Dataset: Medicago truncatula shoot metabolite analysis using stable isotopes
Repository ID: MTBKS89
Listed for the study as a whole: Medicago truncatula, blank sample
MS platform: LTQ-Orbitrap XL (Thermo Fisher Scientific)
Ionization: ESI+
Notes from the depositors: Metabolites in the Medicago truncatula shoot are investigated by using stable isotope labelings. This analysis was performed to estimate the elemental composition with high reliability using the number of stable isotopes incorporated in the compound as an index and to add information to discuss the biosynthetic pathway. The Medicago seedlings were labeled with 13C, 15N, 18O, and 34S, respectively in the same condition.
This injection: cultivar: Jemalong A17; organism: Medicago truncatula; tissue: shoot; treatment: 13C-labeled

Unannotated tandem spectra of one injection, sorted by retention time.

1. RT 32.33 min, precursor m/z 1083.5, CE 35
564.2	9
670.5	11
692.3	6
726.6	41
750.3	51
774.3	11
807.3	4
829.9	13
851.3	9
916.4	80
938.0	26
1022.6	51
1026.6	30
1039.9	100
1040.9	21
1065.5	15
1066.6	59

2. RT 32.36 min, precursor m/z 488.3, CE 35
216.3	2
217.0	6
236.9	5
239.3	5
253.9	6
255.1	20
287.3	2
288.2	8
290.1	3
366.0	3
367.2	5
384.3	4
385.0	4
402.2	3
426.9	6
436.4	5
437.1	4
445.4	23
446.4	9
454.2	23
455.2	58
471.1	3
472.0	25
472.9	100

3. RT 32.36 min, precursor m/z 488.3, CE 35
216.9	14
235.0	2
236.0	5
238.1	11
253.0	9
254.1	25
255.4	2
256.2	4
287.2	13
288.8	4
329.4	4
365.8	10
381.3	3
384.0	10
385.4	2
408.3	4
409.2	2
424.9	3
426.2	3
429.2	3
436.0	12
443.1	5
444.4	14
445.4	11
453.4	48
454.1	86
471.3	76
471.9	100

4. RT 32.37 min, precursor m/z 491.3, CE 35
237.2	7
238.2	13
239.3	6
240.1	6
254.4	9
255.0	34
256.1	81
288.1	11
289.3	42
290.2	5
291.1	13
311.7	9
359.4	5
367.6	9
403.3	16
404.4	8
410.2	6
433.1	5
437.6	12
445.3	33
446.4	100
447.4	65
454.8	18
455.9	97
472.6	22
473.3	36
473.9	78
482.0	6

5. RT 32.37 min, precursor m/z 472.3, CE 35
162.6	10
183.2	15
212.7	10
217.1	15
238.1	16
267.2	11
269.1	17
283.1	10
314.5	17
315.7	13
327.5	9
328.5	12
352.4	10
373.5	12
376.2	15
383.1	45
385.8	10
391.4	17
408.4	12
409.2	60
425.2	17
426.3	39
427.2	34
431.2	12
436.3	11
449.4	11
453.5	42
454.3	100

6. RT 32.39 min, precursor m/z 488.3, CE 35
216.9	13
236.1	3
237.1	3
238.2	3
253.2	5
254.0	15
255.1	19
256.1	5
287.2	5
288.2	6
289.2	3
365.8	6
367.0	4
383.9	3
385.0	4
435.9	8
437.0	6
443.3	2
444.4	3
445.4	5
446.4	5
447.4	3
452.7	3
453.9	67
455.0	50
471.0	13
471.9	100
472.9	59

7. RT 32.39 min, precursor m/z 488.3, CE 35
217.1	12
234.8	6
235.9	19
238.2	5
253.0	29
253.9	100
256.0	5
286.1	16
287.2	37
289.3	12
309.5	9
310.2	4
345.0	4
366.0	10
383.8	5
397.6	4
400.1	7
407.4	4
425.2	12
435.9	10
443.2	11
444.3	19
445.5	13
453.2	13
453.9	91
470.1	12
471.2	33
472.0	84

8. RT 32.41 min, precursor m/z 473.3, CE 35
155.0	7
183.3	10
211.4	10
305.3	8
308.9	13
313.4	11
335.2	7
356.4	7
357.4	7
364.4	8
374.7	8
383.8	10
385.1	12
389.2	7
392.4	13
393.4	7
409.2	17
410.1	9
411.3	10
417.5	10
425.9	11
426.9	26
427.7	12
428.4	41
437.1	16
442.1	17
453.9	19
455.2	100

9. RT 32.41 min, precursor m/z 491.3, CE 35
236.2	4
237.1	17
238.1	17
253.4	5
254.3	21
255.1	78
256.1	100
273.0	5
287.4	5
288.1	27
289.1	43
290.1	9
291.2	12
311.0	15
311.9	6
398.3	4
402.2	3
403.3	8
427.2	4
433.3	4
445.2	12
446.4	24
447.4	16
454.8	7
455.9	3
472.4	6
473.1	8
474.2	5

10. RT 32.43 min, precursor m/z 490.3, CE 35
237.0	11
238.1	19
239.1	14
254.0	6
255.2	54
256.1	100
257.0	85
273.3	9
274.2	5
288.0	15
289.1	38
290.1	38
291.1	20
292.2	9
310.6	6
311.7	16
313.1	6
399.6	7
400.8	5
404.4	4
434.4	6
447.3	5
448.4	16
449.4	8
455.1	4
456.0	12
473.2	6
473.9	24

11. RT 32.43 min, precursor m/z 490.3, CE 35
237.2	10
238.1	21
253.9	9
255.0	66
256.0	100
271.7	3
272.5	3
273.2	3
273.8	3
287.1	2
288.2	23
289.1	50
290.2	8
291.2	16
310.7	10
311.8	11
328.8	2
359.2	3
398.7	3
399.6	4
401.1	3
403.3	4
445.4	4
446.4	9
447.3	5
455.0	3
472.5	4
473.3	3

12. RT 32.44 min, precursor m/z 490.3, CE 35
219.2	3
236.1	3
237.0	24
253.1	3
254.0	30
255.0	100
271.3	2
272.2	6
272.9	2
287.1	4
288.2	42
289.2	4
290.2	15
310.4	6
311.1	9
347.3	3
365.3	4
382.9	2
398.3	9
399.0	4
427.1	2
445.4	9
446.4	9
454.7	2
472.8	9

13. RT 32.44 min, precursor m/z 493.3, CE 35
171.3	2
239.0	10
240.0	14
255.2	3
256.5	29
257.2	51
258.2	61
274.0	3
274.9	3
289.2	3
290.1	25
291.2	100
292.3	7
293.3	9
312.7	7
314.0	5
360.5	3
361.3	11
390.3	2
400.9	3
401.8	4
404.2	3
405.3	13
434.7	5
435.3	28
447.3	7
448.3	33
449.5	9

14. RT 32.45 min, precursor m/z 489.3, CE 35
235.5	3
236.1	16
240.8	3
253.0	14
254.1	100
286.0	3
287.2	63
289.2	20
309.4	3
310.0	10
325.2	2
357.2	4
397.7	10
444.3	6
445.5	5
454.0	5
467.7	2
471.4	8

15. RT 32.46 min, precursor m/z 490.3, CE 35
200.6	3
237.0	9
238.0	15
239.1	10
254.1	6
255.1	42
256.1	100
257.0	54
273.0	3
273.9	3
274.9	3
288.2	10
289.2	37
290.1	35
291.2	16
292.2	8
310.7	3
311.7	13
313.0	7
360.0	4
398.3	2
399.7	5
400.7	3
404.2	2
434.5	4
448.4	2
473.4	2
474.2	3

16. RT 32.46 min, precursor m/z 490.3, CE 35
200.2	2
237.1	11
238.1	15
254.2	11
255.1	56
256.0	100
272.1	4
273.1	3
273.9	2
288.1	22
289.1	50
290.1	6
291.1	14
310.8	7
311.8	7
359.3	2
398.4	2
399.7	4
403.3	2
433.4	2

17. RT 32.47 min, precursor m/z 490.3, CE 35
236.3	4
237.1	12
253.7	19
254.3	11
255.0	100
262.2	2
271.2	3
272.3	3
288.0	37
290.1	11
310.9	14
398.7	3
402.0	3
427.3	3
445.5	4

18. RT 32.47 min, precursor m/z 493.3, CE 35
200.6	3
238.1	3
239.1	16
240.2	9
256.2	40
257.1	100
258.1	49
273.2	3
274.3	4
275.2	3
289.3	8
290.2	47
291.1	78
292.2	13
293.2	8
312.2	5
313.0	7
314.0	6
360.2	3
361.2	7
390.3	3
400.7	7
401.9	3
404.4	4
405.3	9
435.2	29
447.2	3
448.4	10

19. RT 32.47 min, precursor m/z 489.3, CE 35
149.1	2
235.3	13
236.0	32
252.4	3
253.5	52
254.2	100
270.3	6
271.8	2
286.5	21
287.2	44
288.3	6
289.2	29
307.5	3
309.9	16
345.3	4
357.3	3
374.9	2
396.4	3
397.7	8
398.4	7
401.1	3
407.3	5
415.4	5
444.3	3
471.5	4

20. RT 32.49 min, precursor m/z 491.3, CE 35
200.6	3
236.3	7
237.1	10
238.0	18
253.9	26
255.0	83
256.0	100
257.2	12
272.2	6
273.3	3
274.1	4
287.2	5
288.2	32
289.2	38
290.1	22
291.1	12
309.9	5
310.9	12
311.9	5
329.5	4
398.2	4
398.9	3
399.8	4
400.9	2
432.7	2
433.5	3
472.1	3
473.1	3

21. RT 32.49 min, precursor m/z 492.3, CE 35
237.1	3
238.1	14
239.2	20
254.2	3
255.2	21
256.2	100
257.2	89
273.0	2
273.8	3
274.5	4
288.5	6
289.1	31
290.2	61
291.2	13
292.2	12
311.0	3
312.0	9
312.9	5
329.6	3
359.6	2
360.3	4
399.5	4
400.6	4
403.2	2
404.1	3
434.3	8

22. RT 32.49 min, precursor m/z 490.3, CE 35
200.7	3
236.3	7
237.2	20
253.1	5
254.2	44
255.0	100
271.2	3
272.4	3
273.0	3
287.2	13
288.2	40
289.3	4
290.2	11
310.0	5
310.9	7
382.6	2
398.0	5
398.7	2

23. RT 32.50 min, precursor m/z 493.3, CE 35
200.3	2
238.0	5
239.1	14
240.0	5
255.3	4
256.3	25
257.1	100
258.1	31
273.0	2
274.2	3
274.9	3
289.1	5
290.1	45
291.1	56
292.1	15
293.2	4
311.9	2
312.8	10
313.9	4
330.8	3
360.3	6
361.2	4
385.0	2
400.7	5
405.2	6
434.4	8
435.3	18
448.3	2

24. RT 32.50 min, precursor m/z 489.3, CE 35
235.3	3
236.1	20
252.4	2
253.9	100
271.9	2
286.3	4
287.2	38
289.2	7
309.7	5
327.7	4
397.6	3

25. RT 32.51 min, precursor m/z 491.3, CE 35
200.7	4
236.1	3
237.1	16
238.1	18
239.1	2
253.0	4
254.3	41
255.1	79
256.0	100
257.0	9
272.1	6
273.1	4
273.9	3
287.2	9
288.1	33
289.1	45
290.2	20
291.2	15
309.7	5
310.9	15
311.9	10
329.9	3
397.6	2
398.6	5
399.7	4
403.1	3
472.2	3
473.3	3

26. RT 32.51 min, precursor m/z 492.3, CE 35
200.3	3
238.1	15
239.1	16
254.3	4
255.2	19
256.0	79
257.0	100
273.1	7
274.0	3
288.1	2
289.1	27
290.1	62
291.2	10
292.3	12
311.2	4
312.0	11
312.9	8
348.3	3
360.2	4
399.7	7
400.7	3
404.2	6
434.3	7

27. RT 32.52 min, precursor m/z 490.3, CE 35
237.0	23
254.0	22
255.0	100
271.0	3
272.2	2
287.0	5
288.1	48
290.1	14
310.9	10
383.1	3
398.3	4
399.0	2
402.1	2

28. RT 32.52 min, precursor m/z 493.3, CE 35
200.8	3
238.1	4
239.2	17
240.2	11
255.2	5
256.3	30
257.1	100
258.1	69
273.3	3
274.5	5
275.5	3
289.2	7
290.1	45
291.1	91
292.2	12
293.2	7
311.9	3
312.9	14
314.0	5
360.2	3
361.3	15
390.4	3
400.5	7
405.3	8
434.3	4
435.4	28
448.4	3
475.1	4

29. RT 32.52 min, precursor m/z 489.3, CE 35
236.0	15
252.0	4
253.4	33
254.1	100
270.0	6
271.3	4
286.4	3
287.2	39
289.1	12
309.9	14
363.9	2
381.9	3
397.8	7
408.8	2

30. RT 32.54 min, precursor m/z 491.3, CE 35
200.8	2
236.2	5
237.1	11
238.1	14
239.2	3
253.4	6
254.2	37
255.1	100
256.0	96
257.0	13
272.3	6
273.3	4
287.1	10
288.1	35
289.2	47
290.2	22
291.1	14
292.1	2
310.2	3
310.9	9
311.8	10
329.2	2
365.8	2
397.7	2
398.9	7
399.9	3
472.4	3
473.3	3
